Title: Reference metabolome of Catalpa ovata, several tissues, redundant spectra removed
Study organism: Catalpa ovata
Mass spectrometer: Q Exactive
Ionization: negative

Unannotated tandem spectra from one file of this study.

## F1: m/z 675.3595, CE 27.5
209.1177:100  229.1441:94  253.0926:19  227.1288:13  210.1211:8  211.1340:7  230.1476:7  59.0125:7  643.2415:6  71.0126:6  83.0489:6  152.0707:6  101.0232:5  122.0599:5  421.2591:4

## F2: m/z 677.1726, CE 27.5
145.0285:100  177.0549:97  157.0130:80  162.0313:80  149.0597:75  83.0489:74  307.0823:74  339.0716:66  251.0560:65  156.0055:61  71.0125:57  83.0126:57  193.0497:57  161.0236:54  111.0076:53  59.0124:52  225.1605:50  237.0400:48  101.0231:44  175.0235:44  175.0390:40  135.0440:39  139.0027:38  163.0394:38  207.0655:37  99.0076:37  467.1181:37  115.0026:35  61.9869:33  81.0334:32  150.0316:31  179.0334:31  74.9897:30  113.0235:30  85.0283:28  109.0282:28

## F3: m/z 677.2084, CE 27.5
83.0126:100  677.2073:94  181.0498:83  387.1449:83  166.0263:74  151.0391:71  127.0026:63  136.0156:58  101.0232:45  151.0029:29  99.0076:19  357.0970:15  372.1222:14  71.0126:13  59.0125:12  141.0184:11  96.9589:10  373.1292:10  137.0238:10  113.0233:8  289.0568:8  388.1494:8  73.0282:7  357.1348:7  145.0283:7  55.0176:6  121.0286:6  61.9870:6  89.0230:6  161.0233:6  167.0304:5  87.0074:4  179.0338:4  135.0441:4  96.9685:4

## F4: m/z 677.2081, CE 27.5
145.0285:100  117.0335:27  633.2186:21  119.0491:8  59.0125:7  163.0392:6  71.0125:5  146.0320:5  634.2220:4

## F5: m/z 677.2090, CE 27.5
145.0286:100  117.0335:27  633.2184:19  119.0492:9  59.0125:7  163.0393:6  146.0322:5  71.0125:5  634.2220:4  113.0233:4

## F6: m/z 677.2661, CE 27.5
677.2659:100  101.0232:47  83.0125:31  59.0125:18  71.0125:16  127.0027:11  89.0231:8  73.0282:7  99.0074:6  113.0232:6  85.0283:4  119.0339:4  351.0568:3  57.0332:3  269.0453:2  326.0666:2  55.0174:2  72.9917:2  270.0497:2

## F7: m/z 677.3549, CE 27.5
677.3548:100  471.3118:44  557.3124:18  59.0125:14  515.3013:14  71.0490:10  161.0239:8  453.3006:7  472.3171:6  435.2909:6  71.0126:6  179.0343:5  61.9870:4  135.0443:4  89.0233:4  101.0233:4  73.0281:4  133.0288:4  558.3141:4  113.0232:3  617.3277:3  85.0282:3  470.3037:3  409.3107:2  209.1178:2  271.0989:2  375.2693:2  516.3068:2  85.0649:2

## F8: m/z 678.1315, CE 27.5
351.0567:100  326.0668:65  113.0233:31  308.0565:27  164.0345:23  71.0125:22  193.0347:21  85.0282:21  72.9917:14  137.0235:14  678.1232:10  281.0457:10  59.0125:9  75.0074:9  285.0396:9  99.0076:8  352.0592:7  175.0242:7  327.0724:7  151.0027:7  269.0453:6  87.0074:6  298.0725:6  89.0232:5  125.0233:5  95.0127:5  103.0025:5  161.0237:4  179.0344:4  83.0125:4

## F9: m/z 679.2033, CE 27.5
145.0285:100  307.0822:48  117.0335:31  679.2025:28  179.0342:16  119.0492:15  163.0391:12  308.0856:4  121.0285:4  146.0320:4

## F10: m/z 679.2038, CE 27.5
145.0285:100  307.0822:76  117.0335:28  119.0491:16  679.2030:16  163.0393:15  371.1132:12  137.0234:12  59.0125:8  61.9871:7  308.0865:6  146.0319:5  311.0923:5  296.0700:5  356.0898:5  71.0125:5  517.3141:5  161.0237:4

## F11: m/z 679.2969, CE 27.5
145.0285:100  117.0335:33  517.3160:33  163.0392:23  119.0492:21  59.0125:14  161.0235:10  71.0125:7  437.3047:6  455.3159:6  89.0232:5  133.0284:4  83.0489:4  146.0320:4  205.0494:4  101.0232:4  179.0343:4

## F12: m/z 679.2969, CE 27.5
145.0285:100  679.2955:86  117.0335:35  163.0391:22  119.0491:19  59.0125:8  205.0499:5  71.0125:5  161.0599:5  146.0320:4  265.0717:4  89.0232:4

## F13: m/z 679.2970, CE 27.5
145.0287:100  679.2960:92  117.0335:40  119.0492:20  163.0393:20  59.0125:16  71.0126:11  205.0501:10  161.0600:7  89.0232:6  101.0233:5  146.0319:5  133.0649:4  179.0342:4  265.0723:4  113.0234:4

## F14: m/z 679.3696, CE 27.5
679.3693:100  145.0285:40  137.0233:24  61.9870:23  307.0825:20  517.3160:17  59.0125:15  117.0335:11  71.0125:10  101.0231:7  119.0492:6  455.3142:6  161.0233:6  163.0395:5  371.1127:5  89.0230:5  85.0282:5  113.0234:4  437.3043:4  179.0335:4  499.3068:4  135.0443:4  518.3216:2  308.0853:2  473.3257:2  356.0877:2  619.3843:2  57.0331:2  73.0282:2  119.0340:2  161.0446:2  421.2739:2  454.3015:2

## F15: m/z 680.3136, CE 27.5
61.9871:100

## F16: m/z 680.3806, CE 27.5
61.9870:100  295.2271:8  283.2644:7  397.1342:4

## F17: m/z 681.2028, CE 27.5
88.9868:100  161.0235:28  60.9917:18  145.0285:18  591.2079:17  133.0284:9  307.0819:7  59.0124:6  71.0125:6  117.0336:5  518.3214:5  113.0234:4  179.0343:4

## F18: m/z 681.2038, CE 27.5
119.0491:100  163.0391:57  351.0567:43  113.0233:19  71.0125:18  681.2053:18  85.0282:13  72.9918:11  193.0348:9  59.0125:9  75.0074:8  325.0927:6  395.0976:6  99.0076:5  329.0664:4  120.0525:4  87.0075:4  175.0242:4

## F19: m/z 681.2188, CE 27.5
145.0285:100  193.0499:87  307.0822:59  211.0607:46  223.1334:43  163.0392:37  178.0264:36  181.0498:33  397.1352:30  117.0335:25  71.0125:16  59.0125:16  501.1400:15  119.0493:15  415.1453:14  101.0232:12  148.0156:11  519.1501:10  136.0157:10  621.2757:10  89.0231:10  153.0551:9  459.1327:9  151.0392:9  61.9870:8  166.0264:8  113.0231:7  146.0313:6  519.3317:6  161.0234:6  489.1400:6  179.0336:5  195.1384:5  194.0531:5  123.0439:4  205.1224:4

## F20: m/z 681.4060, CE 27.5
283.2642:100  397.1350:88  59.0125:42  71.0126:38  415.1455:34  89.0232:30  101.0232:27  113.0232:15  235.0819:14  125.0234:13  284.2673:10  85.0283:9  119.0339:9  253.2174:8  87.0075:8  161.0449:8  97.0282:7  73.0281:6  143.0340:6  398.1380:6  179.0554:6  305.0876:5  287.0770:4  209.1184:4

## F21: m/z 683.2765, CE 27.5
683.2773:100  71.0125:31  59.0125:25  101.0232:20  81.0332:16  89.0231:15  143.0340:13  113.0236:11  189.0915:9  85.0283:8  71.0489:6  285.0403:5  345.1548:5  73.0283:4  119.0341:4  87.0075:4  369.1545:4  99.0438:4  355.1246:4  72.9918:3  57.0332:3  75.0075:3  99.0075:3  125.0235:3  207.1022:3  83.0126:2  97.0281:2  161.0450:2  179.0342:2  55.0175:2  123.0442:2  119.0492:2  111.0438:2  116.0467:2  139.1122:2  163.0393:2

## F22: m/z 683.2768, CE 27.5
99.0076:100  71.0125:65  89.0232:64  113.0233:63  459.1873:58  149.0446:58  59.0125:55  165.0913:51  191.0554:33  101.0232:32  73.0282:32  161.0446:31  85.0282:30  477.1976:25  121.1013:24  237.1132:19  131.0341:18  297.1343:17  223.0813:14  72.9918:13  207.1015:13  233.0666:12  95.0126:10  119.0493:10  521.1269:9  163.0391:8  339.1444:8  460.1902:7  152.0104:7  87.0075:6  83.0127:6  143.0341:5  97.0283:5  478.2007:5  135.0442:4  108.0206:4

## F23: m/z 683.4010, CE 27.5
503.3376:100  504.3412:17  89.0232:12  71.0125:11  59.0125:9  179.0553:7  61.9870:7  485.3283:6  441.3377:5  101.0232:5

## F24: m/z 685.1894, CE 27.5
653.1624:100  337.0830:38  309.0879:24  161.0235:24  654.1661:20  152.0106:15  108.0205:14  71.0126:13  295.0721:13  179.0342:12  59.0125:11  135.0441:11  133.0288:9  101.0232:8  113.0234:8  85.0283:7  609.1731:7  61.9871:7  89.0232:7  145.0286:7  622.2233:6  315.0698:6  281.0930:6  109.0287:6  267.0773:6  294.0684:5  162.0267:5  255.0782:5  193.0497:5  293.0927:5  311.1033:5  283.0727:4  338.0882:4  160.0392:4  177.0184:4

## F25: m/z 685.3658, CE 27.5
449.2755:100  253.0926:63  287.2229:27  71.0125:23  161.0237:17  59.0125:16  101.0232:15  179.0342:13  113.0234:12  161.0443:11  450.2782:11  85.0282:11  431.2648:11  193.0499:10  89.0232:9  137.0234:9  135.0442:8  133.0285:8  134.0366:7  61.9870:6  73.0282:5  593.3181:5  685.3577:5  145.0283:4

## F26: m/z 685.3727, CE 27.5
487.3431:100  113.0234:32  230.0943:25  71.0125:23  85.0282:19  179.0343:18  161.0235:18  61.9870:17  59.0125:16  488.3452:14  135.0444:13  151.0391:13  136.0157:11  201.0548:10  89.0231:9  357.1343:9  469.3306:9  161.0444:9  197.0214:9  133.0288:9  229.0865:8  262.1207:8  95.0128:8  101.0233:7  207.1023:5  225.1113:5  175.0756:5  187.0760:4  209.1181:4

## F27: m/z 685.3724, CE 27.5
487.3430:100  685.3747:26  179.0343:23  113.0233:15  488.3474:15  135.0442:14  161.0237:13  230.0945:11  71.0126:9  85.0282:9  61.9869:8  197.0219:8  59.0125:8  133.0286:7  469.3304:6  161.0443:6  89.0230:4  201.0552:4

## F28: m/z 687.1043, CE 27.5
351.0570:100  317.0300:83  113.0232:55  301.0350:47  300.0272:42  193.0347:39  85.0283:39  71.0126:36  72.9917:35  139.0029:30  111.0076:26  151.0030:25  299.0195:25  59.0125:21  75.0075:21  99.0078:20  209.0084:18  178.9978:17  125.0231:17  163.0027:17  101.0231:15  87.0073:14  83.0125:14  271.0251:14  153.0184:14  109.0283:14  137.0234:14  89.0232:12  103.0024:12  166.9972:11  318.0357:11  95.0126:11  193.0137:11  65.0018:11  181.0135:11  133.0285:10

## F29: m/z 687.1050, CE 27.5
351.0573:100  301.0353:92  113.0234:64  300.0273:57  317.0301:55  85.0283:53  299.0196:50  71.0126:48  72.9918:35  193.0347:33  151.0027:32  271.0251:30  99.0076:24  59.0126:23  139.0029:23  163.0030:22  153.0184:21  178.9982:19  209.0078:18  75.0074:18  125.0236:17  95.0125:17  284.0318:16  107.0129:16  255.0302:15  109.0283:15  111.0077:14  165.0185:14  133.0286:14  137.0234:14  169.0136:14  181.0129:14  83.0126:13  175.0239:13  87.0076:12  65.0020:11

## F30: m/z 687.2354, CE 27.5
165.0548:100  121.0648:59  345.1192:56  59.0125:32  71.0125:19  89.0232:17  101.0232:7  119.0341:6  113.0232:6  106.0413:5  179.0559:5  346.1224:4

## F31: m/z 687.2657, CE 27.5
257.0818:100  187.0757:72  215.0708:52  113.0233:41  643.2395:37  209.1177:30  59.0126:29  197.1177:28  71.0126:25  85.0283:19  171.1019:17  207.1020:17  172.0520:14  89.0231:14  225.1130:13  213.0916:13  161.0448:11  101.0232:11  61.9870:10  95.0126:8  229.0864:8  200.0475:7  227.0339:7  258.0854:7  199.0395:7  161.0240:7  228.0421:7  189.0553:7  644.2480:6  183.0448:6  163.1124:5  231.0660:5  109.0648:5  133.0285:5  253.0932:5  429.1780:5

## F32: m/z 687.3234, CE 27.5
687.3284:100  209.1177:74  257.0817:71  187.0757:60  197.1177:54  643.2394:27  215.0708:25  113.0233:19  71.0125:18  59.0125:16  85.0283:11  172.0521:9  89.0232:9  179.1072:9  101.0233:8  83.0489:7  213.0912:7  227.0344:7  227.1284:7  207.1021:7  231.0656:6  644.2437:6  258.0846:6  171.1016:6  225.1129:6  189.0548:6  199.0391:6  200.0472:6  163.1121:5  210.1213:5  228.0421:5  188.0790:5  161.0963:5  69.0333:5  253.0927:4  161.0447:4

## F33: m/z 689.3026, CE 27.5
689.3051:100  101.0232:69  83.0126:41  163.0392:23  71.0126:21  59.0125:20  127.0027:16  73.0282:15  119.0491:13  113.0232:8  89.0231:8  161.0236:8  85.0283:8  561.2915:8  99.0076:7  133.0281:4  55.0176:4  57.0333:3  61.9870:3  119.0341:3

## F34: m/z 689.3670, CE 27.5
453.1530:100  152.9949:52  689.3668:44  207.1021:44  78.9578:38  109.0648:32  225.1127:26  253.2171:22  163.1119:17  454.1563:10  361.1064:8  435.1428:7  181.1227:6  97.0285:5  171.0053:5  59.0126:4  96.9685:4  135.0803:4

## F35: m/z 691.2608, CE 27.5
161.0235:100  179.0342:66  135.0442:44  691.2603:33  133.0285:31  113.0233:9  134.0367:8  487.1461:7  71.0125:7  85.0283:6  162.0269:4  59.0125:4

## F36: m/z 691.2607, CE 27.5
161.0235:100  179.0342:84  135.0442:54  133.0285:38  691.2596:33  113.0233:12  487.1461:10  85.0282:8  134.0368:8  71.0125:7  622.1898:7  59.0125:5  162.0269:5  529.2304:5  137.0235:4  180.0374:4

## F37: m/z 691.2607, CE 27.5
161.0235:100  691.2598:50  133.0285:38  113.0233:12  529.2294:9  85.0282:8  71.0126:8  135.0442:8  203.1070:6  179.0343:5  59.0125:5  162.0269:5

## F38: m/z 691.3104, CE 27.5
209.1178:100  293.2120:69  59.0125:33  61.9871:29  71.0126:26  78.9578:25  397.1353:24  89.0231:18  75.0075:16  415.1461:16  101.0232:16  227.1291:14  113.0235:14  291.1975:14  152.9949:11  292.1998:10  183.1381:10  210.1207:10  235.0821:9  445.2061:9  171.1020:8  211.1329:8  161.0237:7  253.0923:7  469.3317:7  398.1391:7  85.0281:6  179.0344:6  161.0448:6  275.2010:6  294.2159:6  87.0074:6  133.0284:5  119.0341:5  145.0288:5  73.0281:5

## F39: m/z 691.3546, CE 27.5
659.3282:100  169.1226:71  209.1177:59  660.3314:21  151.1120:14  213.1127:11  59.0126:9  71.0125:8  61.9871:7  691.3566:7  101.0232:7  449.2030:6  227.1287:5  97.0647:5  293.2126:5  210.1210:5  83.0490:4  89.0231:4  253.0932:4

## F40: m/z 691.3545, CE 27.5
293.2122:100  415.1457:26  397.1349:22  59.0125:18  71.0125:13  89.0232:11  294.2155:10  101.0233:9  195.1385:7  223.1337:5  113.0233:4
